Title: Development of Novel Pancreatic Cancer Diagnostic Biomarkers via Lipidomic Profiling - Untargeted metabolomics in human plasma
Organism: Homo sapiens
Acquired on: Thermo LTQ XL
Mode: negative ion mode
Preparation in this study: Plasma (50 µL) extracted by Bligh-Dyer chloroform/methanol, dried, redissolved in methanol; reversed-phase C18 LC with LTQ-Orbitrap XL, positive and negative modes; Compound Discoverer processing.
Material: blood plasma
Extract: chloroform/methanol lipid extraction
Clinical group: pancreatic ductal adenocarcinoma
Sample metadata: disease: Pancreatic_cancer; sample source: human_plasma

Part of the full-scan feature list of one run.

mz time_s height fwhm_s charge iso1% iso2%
170.944 69 3.6e5 12 - - -
228.902 69 2.8e5 8 - - -
230.899 69 2.0e5 6 - - -
91.004 70 8.2e5 26 - - -
225.061 71 1.2e6 11 - - -
179.055 72 1.4e6 11 - - -
293.048 74 1.8e5 5 - - -
112.985 75 3.6e6 9 - - -
180.972 75 7.8e5 8 - - -
248.960 75 7.5e5 6 - - -
316.947 75 2.7e5 5 - - -
306.918 75 2.6e5 9 - - -
240.928 75 1.6e5 6 - - -
238.931 76 5.1e5 11 - - -
128.959 76 3.1e5 8 - - -
157.011 76 3.2e5 9 - - -
89.024 76 2.5e5 14 - - -
146.983 78 2.4e5 5 - - -
160.915 78 1.2e5 3 - - -
92.928 79 3.6e5 10 - - -
94.925 79 3.5e5 13 - - -
210.842 80 9.6e4 2 - - -
150.886 80 2.0e5 10 - - -
152.883 82 1.8e5 12 - - -
129.055 82 4.0e5 5 - - -
367.157 82 3.5e5 4 - - -
227.092 83 1.4e5 2 - - -
214.144 84 1.9e5 4 - - -
187.097 84 1.3e5 4 - - -
171.066 85 3.9e5 5 - - -
343.994 85 1.7e5 19 - - -
160.842 86 1.7e5 11 - - -
197.807 86 1.1e5 4 - - -
162.839 86 1.6e5 10 - - -
143.071 88 1.9e5 7 - - -
138.019 90 2.5e5 7 - - -
397.177 90 1.9e5 4 - - -
145.087 92 1.3e5 5 - - -
242.175 96 7.3e5 7 1 14 -
278.152 96 1.5e5 4 - - -
